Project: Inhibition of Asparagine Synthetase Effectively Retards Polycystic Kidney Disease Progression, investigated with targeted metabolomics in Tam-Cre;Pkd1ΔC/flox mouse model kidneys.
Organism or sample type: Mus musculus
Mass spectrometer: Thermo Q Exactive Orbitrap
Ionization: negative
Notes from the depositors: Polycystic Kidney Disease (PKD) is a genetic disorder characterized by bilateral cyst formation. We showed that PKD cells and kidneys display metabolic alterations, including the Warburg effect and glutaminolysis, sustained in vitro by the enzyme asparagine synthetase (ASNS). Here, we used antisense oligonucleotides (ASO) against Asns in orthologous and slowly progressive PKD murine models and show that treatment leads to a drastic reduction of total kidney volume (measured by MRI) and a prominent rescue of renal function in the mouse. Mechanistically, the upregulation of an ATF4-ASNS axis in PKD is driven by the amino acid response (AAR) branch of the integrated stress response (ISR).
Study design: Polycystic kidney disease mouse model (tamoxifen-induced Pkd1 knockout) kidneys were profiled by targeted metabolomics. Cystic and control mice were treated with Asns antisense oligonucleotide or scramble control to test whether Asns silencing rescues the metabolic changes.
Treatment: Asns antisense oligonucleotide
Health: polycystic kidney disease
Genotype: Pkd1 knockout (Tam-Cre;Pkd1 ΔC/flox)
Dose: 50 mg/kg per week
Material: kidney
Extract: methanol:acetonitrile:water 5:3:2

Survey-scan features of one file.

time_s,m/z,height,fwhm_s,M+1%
106,215.002,1.0e5,1,-
106,202.051,8.5e4,1,-
106,174.059,7.8e4,1,19
106,210.994,7.7e4,1,-
106,79.957,7.0e4,1,-
106,431.098,6.3e4,1,-
106,217.003,4.3e5,15,7
106,106.041,3.1e5,4,-
106,220.960,1.8e5,60,-
106,238.913,1.1e5,5,-
106,242.140,7.8e4,2,-
106,263.140,7.5e4,1,-
106,124.052,7.2e4,11,-
106,317.034,6.9e4,1,-
106,275.096,6.9e4,1,-
106,110.036,6.5e4,49,-
106,287.023,4.5e5,1,-
106,236.971,4.2e5,62,-
106,243.171,1.9e5,1,-
106,447.093,1.6e5,1,-
106,243.077,1.4e5,1,-
106,91.030,8.8e4,8,-
106,188.972,8.0e4,8,-
106,199.098,5.7e4,3,-
107,153.019,5.7e5,1,-
107,204.067,5.4e5,1,-
107,261.134,2.5e5,1,-
107,792.358,1.2e5,1,-
107,179.065,1.1e5,2,-
107,385.187,9.0e4,1,-
107,289.166,7.2e4,2,-
107,236.977,7.1e4,60,-
107,377.197,1.9e5,1,23
107,268.155,1.7e5,1,-
107,216.124,1.3e5,1,-
107,171.048,6.2e4,2,-
107,435.224,5.9e4,2,-
107,261.125,5.9e4,1,-
107,207.012,3.0e5,1,-
107,357.141,2.3e5,2,15
107,253.018,1.7e5,1,-
107,157.087,1.6e5,11,-
107,373.187,1.3e5,2,-
107,380.175,3.1e5,2,15
107,303.145,1.7e5,1,-
107,183.005,1.1e5,1,-
107,326.088,1.1e5,1,-
107,100.934,1.1e5,9,-
107,336.149,1.0e5,1,-
107,347.208,7.5e4,1,-
107,882.408,5.3e4,1,-
108,363.018,5.7e5,1,-
108,371.157,5.5e5,2,16
108,168.989,5.4e5,1,-
108,212.979,2.9e5,1,-
108,335.023,2.8e5,1,-
108,215.129,2.7e5,2,17
108,186.073,2.7e5,2,16
108,193.080,2.0e5,2,23
108,277.156,1.9e5,1,-
108,287.150,1.4e5,2,-
108,273.171,1.4e5,1,-
108,159.103,9.2e4,2,-
108,405.140,7.4e4,1,-
108,429.234,6.3e4,1,-
108,296.045,6.2e4,1,-
108,231.124,6.0e4,1,-
108,342.088,6.2e5,1,-
108,337.039,4.4e5,1,17
108,385.172,4.2e5,2,19
108,296.082,4.1e5,1,-
108,360.721,2.7e5,1,-
108,251.969,2.4e5,1,-
108,445.208,2.3e5,1,-
108,362.719,2.2e5,1,-
108,399.188,2.2e5,2,-
108,351.018,2.1e5,1,-
108,134.047,2.1e5,1,-
108,252.967,2.0e5,1,-
108,537.234,2.0e5,1,-
108,459.618,1.6e5,1,-
108,258.036,1.3e5,1,-
108,431.192,1.2e5,1,-
108,200.088,1.2e5,1,-
108,286.166,1.2e5,1,-
108,517.285,1.0e5,1,-
108,165.056,9.1e4,2,-
108,473.260,9.1e4,1,-
108,271.155,8.7e4,9,-
108,275.150,7.8e4,2,-
108,303.127,6.7e4,1,-
108,225.113,6.3e4,3,-
108,383.171,5.3e4,2,-
108,214.145,4.0e5,2,-
108,359.186,2.7e5,1,-
108,361.202,2.3e5,1,19
108,381.124,1.2e5,1,-
108,87.045,1.0e5,17,-
108,561.313,9.4e4,1,-
108,393.065,7.4e4,1,-
108,213.113,7.1e4,5,-
108,244.985,7.0e4,1,-
108,531.245,5.3e4,1,-
108,512.269,4.2e5,1,35
108,236.096,4.0e5,1,-
108,353.033,3.1e5,1,-
108,234.064,2.6e5,1,-
108,417.213,1.9e5,2,-
108,415.197,1.9e5,1,-
108,227.129,1.6e5,3,-
108,313.177,1.4e5,2,-
108,269.139,1.3e5,3,-
108,299.161,9.4e4,2,-
108,101.061,9.0e4,33,-
108,202.091,8.7e4,1,-
108,239.129,7.6e4,2,-
108,364.180,7.3e4,2,-
108,283.155,7.1e4,5,-
108,244.156,7.1e4,1,-
108,316.152,6.8e4,1,-
108,285.171,6.8e4,3,-
108,240.064,6.5e4,1,-
108,445.244,6.1e4,2,-
108,82.041,5.8e4,69,-
108,227.056,5.3e4,1,-
109,245.139,2.2e5,2,-
109,247.072,2.1e5,1,-
109,483.152,1.7e5,1,-
109,257.139,1.4e5,3,-
109,242.070,1.1e5,1,-
109,269.151,1.0e5,2,-
109,486.642,1.0e5,1,-
109,363.218,9.6e4,2,-
109,211.098,8.0e4,2,-
109,193.090,7.7e4,1,-
109,183.103,7.1e4,5,-
109,302.151,6.1e4,1,-
109,226.145,5.9e4,1,-
109,122.025,5.4e4,22,-
109,301.166,3.6e5,2,18
109,149.061,1.9e5,3,-
109,283.166,1.7e5,2,-
109,193.087,1.4e5,2,-
109,237.126,1.3e5,1,-
109,273.134,7.8e4,5,-
109,249.078,6.5e5,1,25
109,173.118,3.0e5,3,-
109,115.076,2.8e5,2,-
109,519.149,1.6e5,1,-
109,281.143,1.4e5,1,-
109,187.098,7.4e4,6,-
109,287.114,6.3e4,7,-
109,301.202,6.2e4,4,-
109,186.122,5.7e4,6,-
110,500.840,3.4e5,1,-
110,293.179,2.2e5,2,17
110,486.824,2.0e5,1,-
110,487.650,1.8e5,1,-
110,492.818,1.6e5,1,-
110,511.183,1.1e5,1,-
110,235.098,1.0e5,1,-
110,345.156,9.0e4,5,-
110,93.001,8.9e4,5,-
110,285.126,8.9e4,1,-
110,389.182,8.2e4,4,-
110,161.064,6.7e4,2,-
110,161.936,6.1e4,9,-
110,294.065,6.0e4,1,-
110,488.822,6.4e5,1,-
110,207.106,5.8e5,1,-
110,490.820,5.5e5,1,-
110,80.917,5.0e5,42,-
110,569.333,3.5e5,1,-
110,480.791,3.3e5,1,-
110,506.834,3.0e5,1,-
110,298.156,2.6e5,2,-
110,478.794,2.5e5,1,-
110,331.140,2.3e5,3,-
110,507.810,2.0e5,1,-
110,505.813,1.9e5,1,-
110,482.789,1.8e5,1,-
110,279.127,1.6e5,3,-
110,235.137,1.3e5,1,-
110,283.119,1.2e5,2,-
110,157.069,1.1e5,3,-
110,209.085,1.0e5,1,-
110,291.164,9.8e4,2,-
110,329.124,8.9e4,2,-
110,252.161,8.2e4,1,-
110,509.808,7.8e4,1,-
110,289.166,7.6e4,2,-
110,289.129,7.4e4,3,-
110,285.134,6.9e4,4,-
110,281.139,6.6e4,2,-
110,247.137,6.5e4,2,-
110,297.171,6.3e4,3,-
110,375.166,6.2e4,7,-
110,342.001,6.1e4,4,-
110,559.276,6.0e4,2,-
110,431.229,4.9e5,2,22
